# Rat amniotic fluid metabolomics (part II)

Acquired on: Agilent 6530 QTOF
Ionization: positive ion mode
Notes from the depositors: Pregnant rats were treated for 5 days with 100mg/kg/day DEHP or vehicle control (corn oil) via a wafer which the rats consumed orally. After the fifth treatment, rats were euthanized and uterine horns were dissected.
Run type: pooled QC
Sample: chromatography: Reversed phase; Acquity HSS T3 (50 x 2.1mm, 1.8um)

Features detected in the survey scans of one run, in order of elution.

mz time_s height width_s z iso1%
143.998 29 1.0e4 4 - -
318.875 29 4.4e3 4 - -
81.521 29 4.1e3 4 - -
129.980 29 3.0e4 4 - -
130.967 29 1.2e4 4 - -
188.918 29 5.3e3 4 - -
302.898 29 4.1e3 3 - -
171.992 29 4.1e3 4 - -
182.963 30 2.1e4 3 - -
117.998 30 1.5e4 4 - -
128.016 30 1.5e4 4 - -
474.834 30 1.4e4 3 - -
97.485 30 1.1e4 4 - -
66.020 30 9.9e3 4 - -
88.953 30 9.4e3 4 - -
218.911 30 8.7e3 4 - -
68.983 30 8.4e3 4 - -
114.988 30 8.1e3 4 - -
105.474 30 8.0e3 4 - -
266.017 30 7.7e3 3 - -
184.962 30 6.9e3 3 - -
183.964 30 6.7e3 3 - -
142.035 30 6.2e3 3 - -
265.016 30 2.4e4 3 - -
442.878 30 1.7e4 3 1 36
312.921 30 1.6e4 4 1 33
398.905 30 9.6e3 3 - -
572.836 30 9.5e3 5 1 46
414.883 30 8.7e3 4 1 40
267.013 30 8.3e3 3 - -
588.814 30 7.6e3 5 1 34
400.903 30 5.9e3 3 - -
284.927 30 5.8e3 3 - -
369.924 30 5.6e3 3 - -
399.905 30 4.7e3 3 - -
401.877 30 4.6e3 4 - -
353.947 30 4.4e3 3 - -
300.904 30 4.2e3 3 - -
147.112 31 2.5e4 3 - -
133.097 31 9.1e3 3 - -
130.085 31 7.2e3 2 - -
116.071 31 5.1e3 2 - -
266.927 31 1.9e4 2 - -
282.904 31 1.7e4 2 - -
272.945 32 2.7e4 3 - -
204.956 32 1.5e4 2 - -
64.016 32 1.3e4 3 - -
350.893 32 1.2e4 2 - -
334.915 32 1.2e4 2 - -
418.879 32 1.2e4 2 - -
486.868 32 1.1e4 3 - -
169.093 32 3.9e3 4 - -
362.927 32 3.1e4 2 - -
356.910 32 2.2e4 2 - -
492.885 32 2.0e4 2 - -
408.920 32 1.9e4 2 - -
304.896 32 1.3e4 3 - -
340.932 32 1.2e4 2 - -
174.937 32 1.1e4 3 - -
106.951 32 1.0e4 3 - -
508.859 32 5.7e3 2 - -
644.835 32 4.3e3 2 - -
420.887 33 1.2e4 3 - -
488.874 33 7.7e3 2 - -
436.868 33 6.3e3 2 - -
122.924 33 5.9e3 2 - -
327.052 33 4.7e3 2 - -
218.921 33 2.5e4 2 - -
191.077 33 2.3e4 2 - -
381.024 33 7.6e3 2 - -
342.870 33 5.4e3 2 - -
222.870 35 6.5e3 4 - -
221.164 37 2.2e4 2 - -
205.039 37 1.9e4 2 - -
198.841 37 1.5e4 2 - -
262.987 37 1.5e4 3 - -
120.047 37 1.5e4 3 - -
320.947 37 1.3e4 2 - -
376.909 37 1.2e4 2 - -
378.906 37 9.9e3 2 - -
494.827 37 8.2e3 2 - -
492.830 37 5.5e3 2 - -
276.964 37 4.5e3 3 - -
330.733 37 4.4e3 2 - -
74.044 37 4.2e3 3 - -
121.051 37 2.9e4 3 - -
318.949 37 1.9e4 2 - -
223.071 37 1.3e4 3 - -
76.058 37 8.6e3 2 - -
241.081 37 5.9e3 3 - -
235.143 37 4.5e3 3 - -
227.103 38 1.4e4 3 - -
145.028 38 7.3e3 3 - -
416.985 38 9.9e3 3 - -
283.141 38 9.7e3 2 - -
695.090 39 1.1e4 3 - -
717.073 39 8.9e3 3 - -
711.063 39 6.1e3 3 - -
733.047 39 4.3e3 3 - -
651.130 39 2.6e4 6 - -
